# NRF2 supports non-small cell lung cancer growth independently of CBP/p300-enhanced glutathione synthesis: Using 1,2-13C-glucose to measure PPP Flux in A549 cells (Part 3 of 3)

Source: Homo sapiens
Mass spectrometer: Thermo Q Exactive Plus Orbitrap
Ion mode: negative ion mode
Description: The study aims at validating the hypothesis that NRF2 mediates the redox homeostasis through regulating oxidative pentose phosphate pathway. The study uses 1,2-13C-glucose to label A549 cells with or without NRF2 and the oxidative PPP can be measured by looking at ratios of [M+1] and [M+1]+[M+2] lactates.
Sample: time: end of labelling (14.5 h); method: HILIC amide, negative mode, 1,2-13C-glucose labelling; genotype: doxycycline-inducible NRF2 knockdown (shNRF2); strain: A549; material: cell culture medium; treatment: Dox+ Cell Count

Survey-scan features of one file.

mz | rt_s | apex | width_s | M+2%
169.877 | 363 | 1.5e5 | 10 | -
383.066 | 365 | 1.3e5 | 3 | -
136.990 | 365 | 4.4e5 | 40 | -
116.933 | 365 | 4.2e5 | 2 | -
377.396 | 365 | 1.7e5 | 5 | -
154.939 | 365 | 9.4e4 | 6 | -
352.928 | 366 | 7.0e4 | 14 | -
219.007 | 366 | 1.9e5 | 70 | -
511.091 | 366 | 7.7e4 | 12 | -
216.991 | 367 | 7.0e4 | 3 | -
125.899 | 367 | 2.4e5 | 2 | -
329.030 | 367 | 1.7e5 | 28 | -
374.992 | 367 | 3.3e5 | 121 | -
377.731 | 368 | 9.8e4 | 4 | -
65.013 | 368 | 8.2e5 | 9 | -
155.063 | 368 | 9.2e4 | 6 | -
117.928 | 370 | 9.7e5 | 11 | -
112.954 | 370 | 3.4e5 | 40 | -
125.899 | 370 | 2.5e5 | 3 | -
132.867 | 370 | 8.9e4 | 19 | -
137.026 | 370 | 9.2e4 | 11 | -
117.927 | 371 | 9.7e5 | 1 | -
116.887 | 371 | 7.8e4 | 7 | -
130.991 | 371 | 7.4e4 | 5 | -
117.928 | 371 | 1.0e6 | 2 | -
365.054 | 371 | 2.3e5 | 26 | -
125.899 | 372 | 2.4e5 | 4 | -
61.019 | 372 | 1.9e5 | 7 | -
76.969 | 372 | 1.2e5 | 29 | -
155.064 | 372 | 7.4e4 | 3 | -
142.019 | 373 | 3.5e5 | 15 | -
243.034 | 373 | 1.4e5 | 5 | -
94.979 | 374 | 1.2e6 | 15 | -
117.927 | 374 | 1.0e6 | 3 | -
365.556 | 374 | 1.3e5 | 9 | -
243.368 | 374 | 7.3e4 | 7 | -
116.933 | 374 | 4.7e5 | 15 | -
456.996 | 375 | 1.1e5 | 28 | -
146.965 | 375 | 4.9e5 | 24 | -
217.107 | 375 | 7.1e4 | 8 | -
125.899 | 375 | 2.6e5 | 2 | -
377.062 | 376 | 2.6e5 | 21 | -
216.992 | 376 | 8.2e4 | 9 | -
60.014 | 376 | 9.7e4 | 2 | -
384.389 | 376 | 8.3e4 | 3 | -
116.923 | 376 | 7.4e4 | 6 | -
60.019 | 376 | 2.2e5 | 1 | -
383.317 | 376 | 1.2e5 | 4 | -
155.063 | 376 | 9.7e4 | 6 | -
62.003 | 376 | 2.6e5 | 6 | -
60.031 | 376 | 1.5e5 | 6 | -
164.011 | 377 | 2.7e5 | 35 | -
125.899 | 377 | 2.0e5 | 3 | -
116.968 | 377 | 7.9e4 | 6 | -
137.026 | 377 | 7.1e4 | 2 | -
169.877 | 377 | 1.3e5 | 16 | -
136.990 | 378 | 4.7e5 | 36 | -
116.923 | 378 | 7.5e4 | 3 | -
384.724 | 379 | 7.6e4 | 14 | -
328.046 | 379 | 8.5e4 | 40 | -
94.979 | 379 | 1.1e6 | 1 | -
383.568 | 379 | 9.2e4 | 1 | -
125.899 | 380 | 2.5e5 | 3 | -
137.026 | 380 | 8.4e4 | 3 | -
65.013 | 380 | 8.1e5 | 18 | -
282.545 | 380 | 9.4e4 | 11 | -
217.011 | 381 | 1.5e5 | 38 | -
155.063 | 381 | 1.0e5 | 3 | -
217.108 | 381 | 7.1e4 | 3 | -
125.899 | 383 | 2.1e5 | 3 | -
384.389 | 383 | 7.3e4 | 12 | -
116.933 | 384 | 4.6e5 | 18 | -
383.066 | 384 | 1.2e5 | 11 | -
146.907 | 384 | 1.0e5 | 23 | -
155.063 | 385 | 1.0e5 | 5 | -
117.927 | 385 | 1.0e6 | 5 | -
125.899 | 385 | 2.3e5 | 2 | -
137.026 | 385 | 9.0e4 | 4 | -
116.968 | 385 | 7.4e4 | 5 | -
511.425 | 386 | 7.2e4 | 10 | -
125.899 | 387 | 2.1e5 | 2 | -
125.899 | 388 | 2.3e5 | 4 | -
172.965 | 388 | 7.7e4 | 11 | -
169.876 | 388 | 1.0e5 | 2 | -
365.556 | 389 | 1.0e5 | 3 | -
142.016 | 389 | 1.1e5 | 8 | -
189.076 | 389 | 7.3e4 | 6 | -
95.980 | 389 | 7.3e4 | 2 | -
125.899 | 389 | 2.2e5 | 3 | -
383.568 | 389 | 1.1e5 | 3 | -
142.019 | 389 | 3.3e5 | 20 | -
154.938 | 390 | 9.7e4 | 7 | -
61.971 | 391 | 2.6e5 | 7 | -
169.877 | 392 | 1.0e5 | 15 | -
94.979 | 393 | 1.2e6 | 16 | -
117.928 | 393 | 9.6e5 | 1 | -
125.899 | 393 | 2.1e5 | 2 | -
155.063 | 393 | 9.7e4 | 6 | -
99.924 | 393 | 1.1e5 | 39 | -
116.968 | 393 | 7.0e4 | 5 | -
117.927 | 394 | 1.0e6 | 2 | -
116.923 | 394 | 7.1e4 | 6 | -
125.899 | 395 | 2.0e5 | 4 | -
154.939 | 395 | 1.0e5 | 6 | -
383.317 | 395 | 9.1e4 | 6 | -
383.568 | 396 | 6.9e4 | 3 | -
198.983 | 396 | 7.2e4 | 3 | -
125.899 | 397 | 2.1e5 | 4 | -
76.969 | 398 | 1.2e5 | 5 | -
155.063 | 399 | 9.7e4 | 7 | -
116.968 | 399 | 7.6e4 | 7 | -
60.019 | 400 | 2.1e5 | 2 | -
99.924 | 400 | 8.8e4 | 3 | -
125.899 | 401 | 2.3e5 | 5 | -
252.924 | 401 | 7.0e4 | 23 | -
116.886 | 403 | 7.4e4 | 5 | -
60.019 | 403 | 2.2e5 | 3 | -
243.368 | 403 | 7.0e4 | 6 | -
99.924 | 404 | 1.3e5 | 6 | -
60.031 | 404 | 1.5e5 | 3 | -
76.969 | 404 | 1.0e5 | 2 | -
155.064 | 404 | 1.0e5 | 3 | -
116.969 | 404 | 7.6e4 | 3 | -
94.979 | 404 | 1.2e6 | 5 | -
120.015 | 405 | 1.7e5 | 127 | -
60.001 | 405 | 1.5e5 | 3 | -
154.939 | 405 | 9.6e4 | 9 | -
116.923 | 405 | 8.2e4 | 13 | -
172.949 | 405 | 7.8e4 | 6 | -
96.968 | 405 | 1.3e6 | 3 | -
76.969 | 405 | 1.2e5 | 2 | -
125.899 | 406 | 1.7e5 | 2 | -
116.933 | 406 | 3.5e5 | 10 | -
217.107 | 406 | 7.1e4 | 12 | -
96.968 | 406 | 1.3e6 | 3 | -
117.928 | 407 | 1.2e6 | 9 | -
217.011 | 407 | 1.3e5 | 2 | -
142.019 | 407 | 3.2e5 | 5 | -
171.873 | 408 | 6.9e4 | 2 | -
142.019 | 409 | 3.2e5 | 7 | -
94.979 | 409 | 1.3e6 | 2 | -
154.937 | 409 | 8.3e4 | 3 | -
137.026 | 410 | 9.9e4 | 22 | -
154.940 | 410 | 8.9e4 | 2 | -
136.990 | 411 | 5.2e5 | 11 | -
125.899 | 411 | 1.9e5 | 2 | -
185.081 | 411 | 7.1e4 | 3 | -
94.979 | 411 | 1.2e6 | 3 | -
116.933 | 411 | 3.6e5 | 3 | -
155.063 | 411 | 1.0e5 | 10 | -
172.949 | 411 | 7.5e4 | 5 | -
116.968 | 411 | 8.3e4 | 10 | -
96.968 | 412 | 1.2e6 | 1 | -
173.031 | 412 | 7.0e4 | 12 | -
137.026 | 412 | 9.0e4 | 5 | -
117.927 | 413 | 1.2e6 | 5 | -
217.011 | 413 | 1.2e5 | 2 | -
125.899 | 413 | 1.7e5 | 2 | -
116.933 | 413 | 3.3e5 | 5 | -
60.019 | 413 | 1.9e5 | 5 | -
511.425 | 413 | 7.7e4 | 2 | -
117.928 | 414 | 1.1e6 | 2 | -
116.923 | 414 | 7.9e4 | 6 | -
172.949 | 414 | 7.6e4 | 2 | -
94.979 | 414 | 1.2e6 | 2 | -
61.019 | 414 | 1.5e5 | 3 | -
154.938 | 415 | 1.1e5 | 10 | -
172.949 | 415 | 7.5e4 | 3 | -
116.923 | 415 | 7.3e4 | 1 | -
181.013 | 416 | 7.1e4 | 16 | -
94.979 | 417 | 1.3e6 | 3 | -
125.899 | 417 | 1.9e5 | 4 | -
169.876 | 417 | 9.2e4 | 14 | -
76.969 | 418 | 1.3e5 | 10 | -
172.883 | 418 | 8.1e4 | 10 | -
96.968 | 418 | 1.1e6 | 5 | -
157.050 | 418 | 1.8e5 | 26 | -
137.026 | 418 | 7.7e4 | 2 | -
172.949 | 419 | 8.5e4 | 7 | -
116.923 | 419 | 8.4e4 | 2 | -
116.933 | 419 | 3.4e5 | 3 | -
125.899 | 419 | 1.6e5 | 4 | -
124.039 | 419 | 7.5e4 | 3 | -
142.019 | 421 | 3.2e5 | 10 | -
96.968 | 421 | 9.7e5 | 3 | -
120.015 | 421 | 1.6e5 | 22 | -
117.928 | 421 | 1.2e6 | 2 | -
116.968 | 421 | 8.6e4 | 6 | -
155.063 | 422 | 1.1e5 | 6 | -
173.031 | 422 | 7.5e4 | 6 | -
305.023 | 422 | 8.5e4 | 3 | -
365.556 | 422 | 7.3e4 | 4 | -
116.933 | 422 | 3.6e5 | 4 | -
125.899 | 423 | 2.0e5 | 4 | -
117.928 | 423 | 1.1e6 | 1 | -
117.927 | 424 | 1.2e6 | 2 | -
94.979 | 424 | 1.3e6 | 10 | -
96.968 | 424 | 1.0e6 | 2 | -
154.938 | 424 | 1.1e5 | 4 | -
172.884 | 424 | 8.1e4 | 6 | -
